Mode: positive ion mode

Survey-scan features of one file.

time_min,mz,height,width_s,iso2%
2.25,306.037,1.7e1,4,-
2.25,508.140,3.0e0,4,-
2.26,160.079,3.2e1,3,-
2.26,279.097,9.6e0,4,-
2.27,335.133,3.8e1,3,-
2.27,139.027,7.1e0,3,-
2.27,355.065,3.0e0,5,-
2.29,253.116,1.3e1,5,-
2.30,403.020,7.1e0,3,-
2.30,357.030,4.1e0,3,-
2.32,208.953,6.1e0,4,-
2.33,388.219,2.0e1,4,-
2.33,142.965,8.1e0,4,-
2.33,140.960,4.3e0,6,-
2.34,334.162,6.1e0,5,-
2.35,166.090,1.1e1,4,-
2.35,109.027,4.1e0,3,-
2.36,404.131,3.0e0,3,-
2.37,150.070,3.0e0,2,-
2.38,158.006,1.3e1,8,-
2.38,112.020,6.1e0,6,-
2.38,163.095,5.1e0,6,-
2.38,124.957,4.1e0,2,-
2.38,202.954,6.1e0,6,-
2.38,116.970,3.0e0,6,-
2.39,143.034,5.1e0,3,-
2.41,375.186,6.1e0,4,-
2.41,303.879,4.1e0,4,-
2.41,102.036,3.0e0,4,-
2.42,111.021,1.9e1,8,-
2.42,329.199,5.1e0,4,-
2.43,121.088,2.4e1,3,-
2.43,112.961,1.0e1,2,-
2.43,102.016,8.1e0,6,-
2.43,377.193,6.1e0,4,-
2.44,139.976,5.7e0,4,-
2.44,423.107,4.1e0,3,-
2.45,128.951,3.7e1,4,-
2.45,158.009,1.5e1,5,-
2.46,102.132,5.1e0,3,-
2.46,554.955,4.1e0,4,-
2.46,151.030,3.3e0,4,-
2.47,131.976,3.0e0,5,-
2.49,193.930,6.1e0,5,-
2.49,130.005,5.1e0,5,-
2.49,288.188,1.5e1,4,-
2.49,100.508,6.1e0,5,-
2.51,247.963,3.9e1,3,-
2.51,171.027,1.3e1,4,-
2.51,348.181,5.1e0,4,-
2.52,102.013,7.1e0,6,-
2.53,186.961,2.3e1,3,-
2.54,112.019,7.1e0,6,-
2.55,103.055,2.1e1,3,-
2.55,745.371,1.1e1,5,-
2.55,171.154,3.0e0,2,-
2.55,114.971,1.4e1,9,-
2.55,111.020,1.3e1,4,-
2.55,201.128,5.0e0,5,-
2.57,110.018,6.1e0,4,-
2.58,135.069,7.1e0,3,-
2.58,135.948,3.0e0,4,-
2.59,137.060,4.1e1,3,-
2.59,115.963,1.0e1,6,-
2.59,169.972,9.1e0,6,-
2.59,148.061,5.1e0,6,-
2.60,746.350,5.1e0,4,-
2.60,375.183,1.6e1,2,-
2.60,111.983,1.4e1,5,-
2.61,338.090,1.1e1,3,-
2.61,478.261,5.1e0,4,-
2.62,182.974,1.1e1,5,-
2.62,619.244,3.0e0,5,-
2.63,215.129,5.1e0,3,-
2.63,100.015,4.1e0,2,-
2.65,385.099,2.2e1,4,-
2.65,154.976,9.8e0,6,-
2.65,142.965,7.2e0,4,-
2.66,157.135,1.2e1,4,-
2.67,165.058,1.8e1,2,-
2.68,100.509,7.1e0,6,-
2.70,259.098,6.1e0,5,-
2.71,404.156,2.5e1,7,-
2.71,404.147,2.3e1,5,-
2.71,304.180,1.2e1,4,-
2.71,422.153,1.1e1,4,-
2.71,158.089,1.1e1,7,-
2.71,120.076,4.1e0,4,-
2.72,156.972,1.1e1,8,-
2.72,140.955,6.1e0,5,-
2.73,174.123,3.0e0,3,-
2.74,241.899,6.1e0,4,-
2.74,112.077,5.1e0,4,-
2.75,111.019,2.2e1,3,-
2.76,130.010,5.1e0,3,-
2.77,111.972,1.1e1,3,-
2.77,259.050,2.9e1,4,-
2.77,569.303,4.1e0,3,-
2.78,141.959,4.0e1,13,-
2.79,186.964,2.1e1,3,-
